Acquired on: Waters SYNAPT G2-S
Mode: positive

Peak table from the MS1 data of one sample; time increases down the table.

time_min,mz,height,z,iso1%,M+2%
0.68,83.013,2.7e2,-,-,-
0.69,126.038,2.5e2,-,-,-
0.69,177.139,2.2e2,-,-,-
0.69,161.110,3.1e2,-,-,-
0.69,429.028,1.3e2,-,-,-
0.70,122.076,1.7e2,-,-,-
0.70,261.136,9.5e1,-,-,-
0.70,111.108,3.3e2,-,-,-
0.70,769.082,1.2e2,-,-,-
0.70,85.011,9.6e1,-,-,-
0.71,197.140,2.0e2,-,-,-
0.71,768.083,3.4e2,-,-,-
0.71,170.141,1.4e2,-,-,-
0.71,142.051,1.0e2,-,-,-
0.72,517.677,2.7e2,-,-,-
0.72,136.946,1.1e2,-,-,-
0.72,182.202,7.4e1,-,-,-
0.73,159.073,1.5e2,-,-,-
0.73,413.259,9.7e1,-,-,-
0.73,518.176,2.9e2,-,-,-
0.73,126.092,1.4e2,-,-,-
0.74,175.067,1.8e2,-,-,-
0.74,157.057,3.4e2,-,-,-
0.75,140.016,2.2e2,-,-,-
0.75,150.127,2.9e2,-,-,-
0.75,517.683,1.6e2,-,-,-
0.76,170.111,1.4e2,-,-,-
0.76,123.060,7.2e1,-,-,-
0.76,261.137,1.6e2,-,-,-
0.76,152.073,1.1e2,-,-,-
0.76,380.115,1.0e2,-,-,-
0.77,124.040,4.3e2,-,-,-
0.77,429.032,2.1e2,-,-,-
0.77,759.184,3.9e2,-,-,-
0.77,179.077,8.3e1,-,-,-
0.78,195.134,1.8e2,-,-,-
0.79,194.128,4.7e2,-,-,-
0.79,768.086,1.6e2,-,-,-
0.79,136.947,1.5e2,-,-,-
0.79,142.051,8.2e1,-,-,-
0.79,83.013,2.9e2,-,-,-
0.80,159.072,2.8e2,-,-,-
0.80,450.008,1.2e2,-,-,-
0.80,128.968,1.8e2,-,-,-
0.81,138.067,9.4e1,-,-,-
0.81,183.126,3.2e2,-,-,-
0.81,759.193,1.9e2,-,-,-
0.82,105.049,1.6e2,-,-,-
0.82,170.143,1.6e2,-,-,-
0.82,517.678,2.7e2,-,-,-
0.82,89.087,8.4e1,-,-,-
0.83,149.038,3.4e2,-,-,-
0.83,111.107,3.4e2,-,-,-
0.83,136.945,1.3e2,-,-,-
0.83,380.116,1.1e2,-,-,-
0.83,180.118,8.8e1,-,-,-
0.83,219.066,1.0e2,-,-,-
0.83,429.028,1.3e2,-,-,-
0.83,128.967,1.2e2,-,-,-
0.84,128.970,1.9e2,-,-,-
0.84,122.075,1.4e2,-,-,-
0.84,91.069,1.3e2,-,-,-
0.84,768.073,4.6e2,-,-,-
0.84,140.016,2.0e2,-,-,-
0.85,177.140,2.0e2,-,-,-
0.85,159.074,1.2e2,-,-,-
0.85,111.107,2.7e2,-,-,-
0.85,175.065,2.0e2,-,-,-
0.85,89.087,1.6e2,-,-,-
0.85,133.081,1.3e2,-,-,-
0.85,159.072,1.2e2,-,-,-
0.85,135.059,1.2e2,-,-,-
0.85,159.131,1.1e2,-,-,-
0.86,197.141,1.7e2,-,-,-
0.87,769.081,1.3e2,-,-,-
0.87,380.115,1.3e2,-,-,-
0.87,261.133,2.0e2,-,-,-
0.90,429.034,1.3e2,-,-,-
0.90,157.058,3.3e2,-,-,-
0.90,507.989,2.4e2,-,-,-
0.90,136.945,1.3e2,-,-,-
0.90,177.143,1.1e2,-,-,-
0.90,790.057,1.0e2,-,-,-
0.90,517.676,2.0e2,-,-,-
0.90,132.116,1.0e2,-,-,-
0.91,384.562,3.6e2,-,-,-
0.91,140.016,2.5e2,-,-,-
0.91,768.080,4.3e2,-,-,-
0.91,125.039,1.3e2,-,-,-
0.92,152.070,1.2e2,-,-,-
0.92,219.066,1.1e2,-,-,-
0.92,210.125,1.1e2,-,-,-
0.92,759.184,2.5e2,-,-,-
0.92,145.113,8.6e1,-,-,-
0.93,170.142,1.4e2,-,-,-
0.93,83.014,3.1e2,-,-,-
0.93,187.138,1.4e2,-,-,-
0.93,518.183,1.9e2,-,-,-
0.94,170.108,1.5e2,-,-,-
0.94,125.040,2.0e2,-,-,-
0.94,175.066,1.9e2,-,-,-
0.94,410.019,1.2e2,-,-,-
0.95,157.058,2.7e2,-,-,-
0.95,128.968,2.1e2,-,-,-
0.95,150.127,3.6e2,-,-,-
0.95,136.947,1.6e2,-,-,-
0.96,111.107,1.8e2,-,-,-
0.96,790.052,1.4e2,-,-,-
0.96,210.122,1.8e2,-,-,-
0.96,126.037,1.1e2,-,-,-
0.96,510.672,9.1e1,-,-,-
0.97,384.559,3.8e2,-,-,-
0.97,660.842,1.3e2,-,-,-
0.97,380.115,1.4e2,-,-,-
0.98,507.992,1.5e2,-,-,-
0.98,759.177,1.2e2,-,-,-
0.98,199.193,1.4e2,-,-,-
0.98,140.018,8.9e1,-,-,-
0.99,385.058,2.0e2,-,-,-
0.99,517.680,2.8e2,-,-,-
0.99,197.140,2.0e2,-,-,-
0.99,759.206,1.8e2,-,-,-
0.99,161.109,1.1e2,-,-,-
0.99,170.143,2.6e2,-,-,-
0.99,152.071,1.2e2,-,-,-
1.00,83.013,4.4e2,-,-,-
1.00,261.135,1.8e2,-,-,-
1.00,429.029,1.8e2,-,-,-
1.00,159.072,1.4e2,-,-,-
1.00,129.118,9.5e1,-,-,-
1.00,219.067,1.0e2,-,-,-
1.01,768.074,4.5e2,-,-,-
1.01,195.131,1.2e2,-,-,-
1.01,450.005,2.1e2,-,-,-
1.01,199.191,1.3e2,-,-,-
1.01,164.935,1.0e2,-,-,-
1.02,759.188,1.7e2,-,-,-
1.02,111.108,1.6e2,-,-,-
1.02,660.832,1.9e2,-,-,-
1.02,161.111,1.7e2,-,-,-
1.02,222.122,1.5e2,-,-,-
1.02,84.014,8.9e1,-,-,-
1.03,175.066,1.9e2,-,-,-
1.03,137.079,7.2e1,-,-,-
1.03,170.109,1.6e2,-,-,-
1.03,136.091,1.2e2,-,-,-
1.03,385.060,1.1e2,-,-,-
1.04,768.077,4.1e2,-,-,-
1.04,122.075,1.6e2,-,-,-
1.04,219.069,1.2e2,-,-,-
1.04,83.013,3.4e2,-,-,-
1.04,187.140,1.5e2,-,-,-
1.04,183.125,3.5e2,-,-,-
1.04,126.038,2.2e2,-,-,-
1.04,517.676,1.8e2,-,-,-
1.04,759.175,8.3e1,-,-,-
1.05,660.833,1.5e2,-,-,-
1.06,769.084,1.8e2,-,-,-
1.07,759.189,1.7e2,-,-,-
1.07,133.078,1.2e2,-,-,-
1.07,518.180,1.8e2,-,-,-
1.07,145.113,5.8e1,-,-,-
1.07,157.056,3.0e2,-,-,-
1.07,161.109,2.2e2,-,-,-
1.07,348.066,1.3e2,-,-,-
1.07,281.104,1.1e2,-,-,-
1.07,170.107,5.9e1,-,-,-
1.11,384.564,4.6e2,-,-,-
1.12,444.022,1.5e2,-,-,-
1.12,152.070,1.2e2,-,-,-
1.13,450.010,4.2e2,-,-,-
1.13,112.101,6.5e1,-,-,-
1.13,768.063,2.2e2,-,-,-
1.14,429.033,4.6e2,-,-,-
1.15,159.072,1.9e2,-,-,-
1.15,261.132,1.8e2,-,-,-
1.15,139.065,8.3e1,-,-,-
1.15,121.044,7.0e1,-,-,-
1.17,111.107,2.5e2,-,-,-
1.17,149.037,4.0e2,-,-,-
1.17,471.986,1.8e2,-,-,-
1.17,159.075,1.5e2,-,-,-
1.19,517.678,2.1e2,-,-,-
1.20,365.102,4.1e2,-,-,-
1.21,235.070,1.5e2,-,-,-
1.21,759.187,1.4e2,-,-,-
1.22,119.050,2.2e2,-,-,-
1.23,429.036,1.6e2,-,-,-
1.23,195.132,1.4e2,-,-,-
1.24,392.028,4.3e2,-,-,-
1.24,386.011,2.8e2,-,-,-
1.24,381.077,2.4e2,-,-,-
1.24,156.092,1.3e2,-,-,-
1.24,137.074,1.1e2,-,-,-
1.25,150.125,2.2e2,-,-,-
1.25,736.100,1.5e2,-,-,-
1.25,154.086,1.0e2,-,-,-
1.26,392.035,1.9e2,-,-,-
1.27,365.106,3.9e2,-,-,-
1.27,171.162,3.0e2,-,-,-
1.27,720.110,1.6e2,-,-,-
1.27,179.062,5.7e1,-,-,-
1.28,385.063,1.5e2,-,-,-
1.28,429.027,1.2e2,-,-,-
1.28,790.051,1.0e2,-,-,-
1.29,150.129,2.8e2,-,-,-
1.29,197.139,2.1e2,-,-,-
1.32,157.057,3.5e2,-,-,-
1.33,152.073,1.3e2,-,-,-
1.33,161.109,1.2e2,-,-,-
1.34,281.106,1.4e2,-,-,-
1.35,179.119,1.4e2,-,-,-
1.35,187.138,1.2e2,-,-,-
1.35,392.019,1.1e2,-,-,-
1.35,112.066,7.7e1,-,-,-
1.36,89.086,1.4e2,-,-,-
1.36,384.559,4.0e2,-,-,-
1.37,126.035,1.7e2,-,-,-
1.37,222.123,1.9e2,-,-,-
1.37,403.535,1.8e2,-,-,-
1.37,759.178,8.7e1,-,-,-
1.38,385.062,1.9e2,-,-,-
1.39,128.968,2.1e2,-,-,-
1.39,507.989,1.7e2,-,-,-
1.39,137.079,2.0e2,-,-,-
1.39,152.071,1.3e2,-,-,-
1.40,384.563,3.7e2,-,-,-
1.41,429.031,2.4e2,-,-,-
1.41,210.122,1.7e2,-,-,-
1.41,175.065,1.0e2,-,-,-
1.41,386.015,1.4e2,-,-,-
1.41,199.192,6.9e1,-,-,-
1.42,125.041,1.6e2,-,-,-
1.42,136.090,1.6e2,-,-,-
1.42,769.076,1.3e2,-,-,-
1.42,170.111,1.3e2,-,-,-
1.43,140.016,2.6e2,-,-,-
1.43,139.064,1.6e2,-,-,-
1.44,119.051,1.8e2,-,-,-
1.44,159.073,1.6e2,-,-,-
1.44,101.023,1.4e2,-,-,-
1.44,195.133,8.1e1,-,-,-
1.45,386.012,3.6e2,-,-,-
1.45,137.080,9.4e1,-,-,-
1.46,111.107,2.1e2,-,-,-
1.46,149.038,2.3e2,-,-,-
1.46,132.117,8.8e1,-,-,-
1.47,507.983,9.8e1,-,-,-
1.48,450.007,1.6e2,-,-,-
1.49,183.125,3.6e2,-,-,-
1.49,122.074,8.3e1,-,-,-
1.49,759.188,9.2e1,-,-,-
1.49,161.110,2.3e2,-,-,-
1.49,99.994,1.8e2,-,-,-
1.49,170.142,1.7e2,-,-,-
1.49,187.140,1.4e2,-,-,-
1.52,158.029,7.9e1,-,-,-
1.52,429.075,7.3e1,-,-,-
1.52,135.060,1.2e2,-,-,-
1.53,128.969,2.7e2,-,-,-
1.53,517.677,1.6e2,-,-,-
1.53,126.037,3.2e2,-,-,-
1.53,429.028,9.2e1,-,-,-
1.53,182.205,2.3e2,-,-,-
1.53,156.091,1.6e2,-,-,-
1.53,152.072,9.8e1,-,-,-
1.54,140.016,2.5e2,-,-,-
1.54,142.050,1.2e2,-,-,-
1.54,161.993,1.4e2,-,-,-
1.54,159.071,1.6e2,-,-,-
1.55,126.092,1.9e2,-,-,-
1.55,282.089,3.1e2,-,-,-
1.55,384.563,3.0e2,-,-,-
1.55,214.964,2.1e2,-,-,-
1.55,429.034,1.4e2,-,-,-
1.55,250.127,6.4e1,-,-,-
1.55,768.074,2.7e2,-,-,-
1.55,384.560,2.5e2,-,-,-
1.55,164.142,1.4e2,-,-,-
1.55,105.050,8.9e1,-,-,-
1.56,517.677,2.7e2,-,-,-
1.56,737.102,1.7e2,-,-,-
1.56,365.098,1.0e2,-,-,-
1.56,450.007,1.0e2,-,-,-
1.57,349.072,1.6e2,-,-,-
1.57,199.192,1.6e2,-,-,-
1.57,677.084,1.6e2,-,-,-
1.57,102.985,1.3e2,-,-,-
1.57,83.013,4.8e2,-,-,-
1.57,280.106,3.1e2,-,-,-
1.58,309.116,3.5e2,-,-,-
1.58,152.071,1.2e2,-,-,-
1.58,389.072,2.6e2,-,-,-
1.58,122.075,1.7e2,-,-,-
1.58,764.063,1.4e2,-,-,-
1.58,84.014,1.3e2,-,-,-
1.59,351.571,4.3e2,2,37,-
1.59,306.069,2.0e2,-,-,-
1.59,720.112,3.8e2,-,-,-
1.59,702.098,1.0e2,-,-,-
1.59,219.186,8.7e1,-,-,-
1.59,140.016,2.9e2,-,-,-
1.59,737.087,1.4e2,-,-,-
1.59,150.127,3.8e2,-,-,-
1.59,339.066,2.3e2,-,-,-
1.59,175.066,2.1e2,-,-,-
1.59,758.078,1.8e2,-,-,-
1.59,429.031,1.6e2,-,-,-
1.59,507.986,1.4e2,-,-,-
1.60,132.116,1.8e2,-,-,-
1.60,197.141,1.1e2,-,-,-
1.60,450.003,2.0e2,-,-,-
1.60,126.037,1.5e2,-,-,-
1.60,718.075,3.6e2,1,31,-
1.61,183.124,2.3e2,-,-,-
1.61,84.015,1.5e2,-,-,-
1.61,512.077,2.1e2,-,-,-
1.61,187.138,1.5e2,-,-,-
1.61,219.067,1.4e2,-,-,-
1.61,99.993,1.2e2,-,-,-
1.62,384.562,3.1e2,-,-,-
1.62,171.161,2.8e2,-,-,-
1.62,718.061,1.8e2,-,-,-
1.62,293.117,1.8e2,-,-,-
1.62,142.050,1.5e2,-,-,-
1.63,720.112,2.0e2,-,-,-
1.63,159.073,1.8e2,-,-,-
1.63,198.987,1.4e2,-,-,-
1.63,429.031,1.2e2,-,-,-
1.63,114.107,9.3e1,-,-,-
1.63,189.027,8.2e1,-,-,-
1.63,736.078,1.5e2,-,-,-
1.64,718.074,3.3e2,-,-,-
1.64,768.070,2.2e2,-,-,-
1.64,101.024,2.1e2,-,-,-
1.64,450.009,1.6e2,-,-,-
1.64,199.193,1.1e2,-,-,-
1.64,170.110,2.0e2,-,-,-
1.65,102.985,1.5e2,-,-,-
1.65,719.073,1.3e2,-,-,-
1.65,214.968,8.9e1,-,-,-
1.66,507.987,2.4e2,-,-,-
1.66,175.066,2.0e2,-,-,-
1.66,256.971,3.2e2,-,-,-
1.66,341.096,1.0e2,-,-,-
1.67,171.161,2.7e2,-,-,-
1.67,125.040,1.6e2,-,-,-
1.67,240.993,1.1e2,-,-,-
1.67,210.122,1.6e2,-,-,-
1.67,385.064,1.2e2,-,-,-
1.67,183.125,2.5e2,-,-,-
1.68,197.140,2.4e2,-,-,-
1.68,256.976,1.9e2,-,-,-
1.68,85.011,1.7e2,-,-,-
1.68,113.124,9.5e1,-,-,-
1.68,128.968,2.1e2,-,-,-
1.68,170.143,1.7e2,-,-,-
1.68,140.017,3.6e2,-,-,-
1.69,348.071,3.5e2,-,-,-
1.69,126.092,2.7e2,-,-,-
1.69,164.142,9.4e1,-,-,-
1.69,768.073,2.2e2,-,-,-
1.70,736.084,2.4e2,-,-,-
1.70,84.015,1.8e2,-,-,-
1.70,187.138,1.9e2,-,-,-
1.70,126.037,2.4e2,-,-,-
1.70,429.034,2.0e2,-,-,-
1.70,142.050,1.6e2,-,-,-
1.71,384.561,3.7e2,-,-,-
1.71,111.107,2.6e2,-,-,-
1.73,172.958,1.9e2,-,-,-
1.73,171.164,1.8e2,-,-,-
1.73,159.072,1.8e2,-,-,-
1.73,136.946,1.8e2,-,-,-
1.73,119.050,1.8e2,-,-,-
1.73,281.104,1.1e2,-,-,-
1.74,256.971,3.4e2,-,-,-
1.74,161.109,2.3e2,-,-,-
1.74,125.041,3.1e2,-,-,-
1.74,183.126,2.2e2,-,-,-
1.74,348.072,3.2e2,-,-,-
1.74,140.018,2.6e2,-,-,-
1.74,365.101,9.5e1,-,-,-
1.75,101.024,2.7e2,-,-,-
1.75,759.190,1.2e2,1,78,-
1.76,170.111,1.7e2,-,-,-
1.76,199.191,9.4e1,-,-,-
1.76,158.027,1.1e2,-,-,-
1.76,790.055,9.0e1,-,-,-
1.76,133.078,6.0e1,-,-,-
1.76,142.050,1.5e2,-,-,-
1.77,450.006,1.7e2,-,-,-
1.77,122.075,1.4e2,-,-,-
1.77,301.081,1.2e2,-,-,-
1.77,128.968,2.1e2,-,-,-
1.77,125.038,1.4e2,-,-,-
1.77,126.036,3.5e2,-,-,-
1.77,126.092,1.3e2,-,-,-
1.77,769.075,1.2e2,-,-,-
1.77,718.078,1.1e2,-,-,-
